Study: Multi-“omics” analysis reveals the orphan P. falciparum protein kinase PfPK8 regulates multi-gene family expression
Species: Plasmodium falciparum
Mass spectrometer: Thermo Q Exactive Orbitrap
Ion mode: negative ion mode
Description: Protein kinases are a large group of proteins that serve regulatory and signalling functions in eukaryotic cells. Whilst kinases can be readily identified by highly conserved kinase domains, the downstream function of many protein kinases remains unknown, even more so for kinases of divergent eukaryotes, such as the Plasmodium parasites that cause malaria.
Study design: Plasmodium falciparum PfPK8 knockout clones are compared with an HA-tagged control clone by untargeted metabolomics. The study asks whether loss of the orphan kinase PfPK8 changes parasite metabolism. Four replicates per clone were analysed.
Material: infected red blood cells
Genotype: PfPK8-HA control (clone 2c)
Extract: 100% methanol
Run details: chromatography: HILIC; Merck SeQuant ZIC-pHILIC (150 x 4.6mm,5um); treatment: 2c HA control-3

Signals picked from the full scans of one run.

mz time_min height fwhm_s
197.808 12.93 6.4e5 4
195.811 12.93 5.9e5 4
112.978 12.94 6.0e5 14
175.072 13.03 1.2e6 19
96.970 13.07 9.8e5 14
228.099 13.12 2.8e6 14
318.077 13.12 6.2e5 17
166.054 13.14 7.3e5 63
195.051 13.19 1.4e6 14
677.497 13.19 5.5e5 63
165.040 13.24 6.7e5 15
514.326 13.31 5.9e5 32
231.099 13.38 2.4e6 13
245.078 13.51 6.9e5 12
368.038 13.53 8.9e5 19
653.140 13.54 1.2e6 16
346.056 13.56 3.3e7 14
693.119 13.56 3.5e6 11
730.177 13.59 5.5e5 12
383.114 13.61 2.3e6 16
275.089 13.67 2.3e6 12
195.051 13.74 1.1e7 14
246.062 13.74 5.6e6 14
244.167 13.75 1.3e6 14
231.062 13.83 1.5e6 12
249.055 13.86 1.6e6 10
181.072 13.88 2.6e6 13
261.073 13.91 1.2e7 12
993.657 13.98 6.5e5 8
301.053 13.99 1.3e6 15
662.102 14.01 3.4e7 13
540.053 14.01 8.1e6 13
150.023 14.01 1.4e6 12
969.186 14.05 3.1e6 13
306.076 14.08 1.2e8 15
152.535 14.08 4.9e6 12
272.089 14.08 2.5e6 13
613.160 14.11 4.9e6 12
306.105 14.11 1.3e6 7
488.236 14.11 8.1e5 13
306.113 14.18 1.3e6 7
306.028 14.19 5.6e5 15
89.024 14.24 5.4e5 10
471.105 14.25 4.7e6 11
412.031 14.25 1.8e6 11
165.019 14.25 1.3e6 106
382.100 14.25 9.5e5 11
778.189 14.25 7.8e5 9
533.106 14.25 6.4e5 11
328.059 14.25 5.4e5 23
618.158 14.32 1.2e6 9
130.051 14.33 1.7e6 11
326.109 14.33 1.1e6 22
318.096 14.37 1.2e6 12
118.051 14.38 2.4e6 13
146.057 14.38 1.7e6 17
403.149 14.40 1.1e6 10
146.027 14.40 8.2e5 8
203.067 14.41 1.4e6 12
185.057 14.41 7.7e5 12
146.036 14.43 2.2e6 15
598.382 14.43 8.5e5 19
146.066 14.43 6.3e5 10
824.550 14.43 5.7e5 16
293.099 14.45 1.1e6 12
232.046 14.45 9.8e5 12
146.046 14.46 1.4e8 14
128.035 14.46 7.4e6 14
315.082 14.46 2.2e6 15
102.056 14.48 2.2e6 13
147.043 14.48 5.7e5 14
146.058 14.49 2.8e6 9
304.115 14.49 2.1e6 11
146.030 14.49 1.3e6 14
423.030 14.49 6.1e5 15
247.093 14.54 1.0e7 11
373.209 14.56 6.2e5 13
300.120 14.57 7.5e5 14
273.038 14.59 6.9e5 11
306.050 14.62 1.6e6 10
417.163 14.65 8.9e5 11
584.366 14.65 7.1e5 10
312.094 14.67 5.8e5 10
89.024 14.67 5.3e5 7
96.969 14.68 2.1e6 5
179.056 14.68 9.2e5 17
287.050 14.68 6.0e5 8
171.006 14.70 8.1e6 10
304.044 14.70 2.3e6 8
154.062 14.71 5.4e6 28
88.040 14.71 9.3e5 17
132.030 14.73 6.7e7 15
115.004 14.75 7.1e5 17
606.074 14.76 3.0e6 15
132.039 14.76 8.4e5 15
315.096 14.78 1.8e6 10
302.534 14.81 8.2e5 11
132.019 14.82 8.9e5 6
117.019 14.84 6.4e6 13
427.125 14.84 2.4e6 9
426.022 14.84 2.4e6 14
152.012 14.84 1.0e6 13
200.069 14.84 6.2e5 12
95.961 14.84 5.3e5 13
244.059 14.85 3.4e7 13
182.059 14.85 1.5e7 13
96.969 14.85 1.3e7 13
122.985 14.85 1.4e6 13
280.036 14.85 1.4e6 9
365.125 14.85 1.2e6 9
147.030 14.85 1.1e6 13
167.035 14.85 5.9e5 12
323.028 14.87 1.6e7 12
298.070 14.87 3.3e6 14
228.064 14.87 2.9e6 13
548.191 14.87 1.3e6 9
506.094 14.87 9.7e5 11
243.099 14.88 3.4e6 14
511.194 14.91 6.2e5 9
145.062 14.96 2.9e7 11
328.128 14.96 2.7e6 11
259.022 14.96 6.3e5 11
261.038 14.98 9.9e6 11
127.051 14.98 1.1e6 11
291.131 14.98 7.8e5 8
168.043 15.01 2.3e6 19
290.043 15.06 1.0e6 12
334.033 15.08 2.0e6 10
211.001 15.09 9.8e5 13
429.058 15.12 5.3e6 13
171.041 15.12 2.5e6 12
189.052 15.12 1.5e6 12
229.083 15.15 2.1e7 14
276.988 15.15 4.7e6 11
145.014 15.17 2.7e7 13
131.046 15.17 7.7e6 13
101.024 15.17 3.8e6 13
487.100 15.17 2.6e6 13
428.026 15.17 8.8e5 11
347.040 15.19 5.8e6 12
483.184 15.25 2.8e6 14
203.067 15.27 1.4e6 13
229.012 15.32 2.0e6 15
242.151 15.32 1.8e6 20
96.969 15.35 7.3e5 9
233.078 15.38 6.8e5 14
514.325 15.40 8.8e5 12
219.062 15.43 9.1e5 7
246.073 15.45 7.2e5 12
326.989 15.47 9.1e5 9
314.906 15.47 5.7e5 14
412.883 15.48 7.9e5 17
610.799 15.53 8.7e5 15
512.822 15.55 1.6e6 15
214.049 15.58 1.2e6 13
415.034 15.60 1.2e6 11
684.830 15.60 1.1e6 12
420.021 15.60 8.5e5 11
158.925 15.60 7.9e5 13
782.807 15.60 6.5e5 12
96.969 15.61 8.0e7 10
194.946 15.61 6.5e7 13
292.923 15.61 3.2e7 14
176.936 15.61 2.5e7 13
390.900 15.61 9.8e6 14
488.877 15.61 4.3e6 14
317.058 15.61 3.5e6 13
115.004 15.61 3.2e6 14
586.854 15.61 2.1e6 12
322.044 15.61 2.0e6 12
230.991 15.61 1.4e6 15
98.974 15.61 7.7e5 14
133.014 15.63 4.7e7 16
414.845 15.63 1.2e6 13
158.025 15.63 7.4e5 12
96.976 15.64 1.5e6 13
194.966 15.64 1.0e6 12
96.962 15.66 1.7e6 9
194.961 15.66 9.6e5 13
104.035 15.66 9.0e5 12
133.002 15.66 8.6e5 8
96.963 15.67 1.3e6 15
194.931 15.67 8.4e5 14
133.006 15.67 7.1e5 11
133.025 15.67 6.4e5 12
629.896 15.71 1.1e6 8
727.872 15.71 7.3e5 8
531.919 15.73 1.4e6 10
133.004 15.73 8.4e5 11
770.916 15.76 8.2e5 10
259.022 15.76 5.5e5 14
237.989 15.77 4.7e6 14
672.938 15.77 1.0e6 11
335.966 15.77 9.7e5 15
433.942 15.77 9.2e5 14
140.012 15.79 1.7e7 12
574.961 15.79 6.1e5 11
813.958 15.80 5.6e5 9
715.980 15.80 5.4e5 10
281.031 15.82 8.3e5 9
346.126 15.87 6.3e5 13
333.059 15.87 5.8e5 12
387.010 15.98 7.4e5 13
565.048 16.00 7.6e6 13
289.033 16.00 1.4e6 14
402.995 16.11 1.5e6 12
445.053 16.13 6.2e6 12
281.979 16.15 5.7e5 11
184.002 16.16 1.8e6 12
387.117 16.25 2.8e6 12
189.052 16.28 2.3e6 11
260.125 16.33 1.3e6 12
175.036 16.35 6.5e6 12
132.030 16.37 2.5e6 12
460.028 16.42 5.7e5 12
362.051 16.44 3.8e6 12
96.969 16.47 3.0e6 10
742.068 16.49 9.1e5 13
275.089 16.49 6.4e5 11
372.141 16.57 1.8e6 12
259.022 16.57 1.7e6 13
184.986 16.61 9.9e5 24
241.012 16.69 1.1e6 12
202.120 16.71 5.9e5 16
425.081 16.79 1.0e6 12
338.066 16.81 1.2e6 11
96.960 16.88 1.7e6 11
261.073 16.93 1.2e6 19
179.056 16.95 1.6e6 13
259.022 16.96 2.1e6 12
549.297 17.00 1.1e6 73
356.989 17.00 6.0e5 10
247.057 17.05 2.8e6 12
229.047 17.05 6.1e5 12
96.960 17.06 2.4e6 18
345.023 17.06 6.2e5 10
611.145 17.15 4.0e6 13
709.115 17.16 9.4e5 14
96.969 17.29 1.6e6 12
96.969 17.39 1.6e6 22
173.009 17.39 5.7e5 12
194.937 17.40 6.4e5 55
96.960 17.44 5.0e6 5
96.960 17.51 7.3e6 8
194.928 17.52 1.1e7 12
216.909 17.54 1.8e6 15
196.923 17.54 9.4e5 12
191.020 17.71 9.4e6 14
354.061 17.71 1.2e6 12
604.070 17.82 5.5e5 14
462.067 17.94 5.9e5 14
422.087 18.11 6.6e5 12
96.960 18.13 1.2e6 16
96.960 18.43 1.1e6 11
96.960 18.55 9.1e5 24
96.969 18.91 9.6e5 10
96.960 18.96 8.0e5 26
96.969 19.04 9.5e5 5
96.969 19.36 8.0e5 6
96.960 19.38 6.5e5 16
96.969 19.46 8.3e5 6
96.960 19.63 6.0e5 18
513.329 19.65 6.4e5 147
451.329 19.66 1.3e6 128
225.161 19.72 6.9e5 347
96.969 19.77 8.1e5 19
514.326 19.83 5.7e5 174
96.969 19.97 7.4e5 22
96.960 19.99 6.0e5 15
96.969 20.31 7.3e5 6
96.969 20.39 7.0e5 22
96.969 20.73 6.6e5 9
96.969 20.93 6.4e5 15
96.960 20.93 5.5e5 32
307.151 21.13 8.2e5 30
96.969 21.13 6.1e5 9
96.960 21.25 5.4e5 13
145.098 22.67 4.3e6 12
173.104 23.69 9.6e6 20
131.083 23.69 7.0e5 20
347.216 23.71 6.9e5 15
195.086 23.76 5.6e5 28
188.921 26.13 1.2e6 15
122.958 26.13 9.6e5 15
228.908 26.13 8.4e5 16
400.812 26.13 5.6e5 15
100.985 26.14 2.8e7 11
844.725 26.16 6.1e5 14
546.824 26.19 4.1e6 15
579.810 26.19 2.0e6 14
654.788 26.19 1.0e6 12
228.941 26.19 6.8e5 15
294.868 26.19 5.3e5 17
100.985 26.21 3.5e7 5
347.886 26.21 1.7e7 14
162.960 26.21 1.6e7 19
506.832 26.21 9.4e6 15
824.725 26.21 5.9e6 15
930.689 26.21 3.4e6 13
718.761 26.21 2.9e6 15
665.778 26.21 1.9e6 14
632.793 26.21 1.3e6 12
368.384 26.21 1.3e6 13
229.935 26.21 1.3e6 16
453.850 26.21 1.2e6 12
1014.672 26.21 1.1e6 13
771.742 26.21 9.1e5 13
613.799 26.21 8.6e5 13
590.814 26.21 7.8e5 13
367.882 26.23 1.4e7 14
440.860 26.23 1.3e7 15
268.924 26.23 5.2e6 17
401.369 26.23 1.4e6 13
96.988 26.23 1.2e6 18
1036.654 26.23 8.6e5 11
362.891 26.23 7.9e5 14
246.942 26.23 7.8e5 18
188.953 26.23 7.5e5 15
314.900 26.24 2.1e6 12
559.814 26.24 2.1e6 14
348.387 26.24 1.5e6 13
685.776 26.24 1.5e6 14
296.921 26.24 7.8e5 12
295.405 26.24 7.5e5 15
188.939 26.26 6.7e7 17
228.932 26.26 5.4e7 17
122.968 26.26 4.3e7 19
400.868 26.26 4.2e7 15
294.903 26.26 4.0e7 15
334.896 26.26 3.3e7 16
166.957 26.26 2.2e7 19
144.975 26.26 1.8e7 20
206.950 26.26 1.7e7 19
184.968 26.26 1.5e7 21
612.796 26.26 1.0e7 15
140.978 26.26 9.4e6 21
312.914 26.26 7.7e6 17
272.922 26.26 3.8e6 15
190.955 26.26 3.6e6 15
150.962 26.26 3.4e6 14
256.927 26.26 2.0e6 13
168.973 26.26 2.0e6 15
356.904 26.26 1.4e6 14
738.758 26.26 1.2e6 15
100.992 26.26 1.0e6 7
230.936 26.26 8.6e5 15
791.741 26.26 7.5e5 13
802.741 26.26 7.0e5 10
250.940 26.26 5.4e5 13
101.989 26.26 5.4e5 20
484.850 26.27 3.4e6 13
378.886 26.27 2.5e6 13
440.885 26.27 9.7e5 14
908.706 26.27 8.1e5 15
526.829 26.27 7.9e5 12
389.877 26.27 7.8e5 13
431.868 26.27 6.5e5 4
825.728 26.27 6.3e5 15
462.869 26.27 6.3e5 6
204.913 26.66 5.6e5 9
220.887 26.82 8.2e5 28
116.960 26.92 2.4e7 21
154.915 26.93 5.7e6 17
336.817 26.93 3.3e6 15
292.828 26.93 2.1e6 15
436.774 26.93 1.7e6 15
156.914 26.93 8.9e5 15
398.818 26.93 8.0e5 15
430.739 26.93 7.5e5 15
294.825 26.93 6.2e5 16
536.730 26.93 5.7e5 16
160.949 26.95 1.5e7 21
236.861 26.95 1.4e7 16
198.905 26.95 5.0e6 18
374.773 26.95 1.8e6 15
260.906 26.95 1.5e6 18
298.861 26.95 1.4e6 15
216.916 26.95 1.3e6 18
100.964 26.95 9.9e5 19
144.954 26.95 6.2e5 19
254.872 26.95 6.2e5 15
474.729 26.95 5.3e5 15
512.685 26.97 5.6e5 16
293.176 27.86 2.8e6 11
171.139 27.91 5.7e5 20
94.980 28.00 1.2e6 17
166.054 28.04 9.9e5 24
109.004 28.05 5.4e5 10
114.936 28.21 1.6e6 8
311.235 28.29 5.9e5 27
225.161 28.31 9.8e6 37
514.327 28.31 7.8e6 42
283.264 28.31 7.1e6 35
213.161 28.31 3.4e6 37
788.544 28.31 1.9e6 19
863.566 28.31 1.7e6 20
277.145 28.31 6.9e5 28
399.250 28.32 3.8e6 34
367.224 28.34 7.0e5 35
284.268 28.35 1.5e6 32
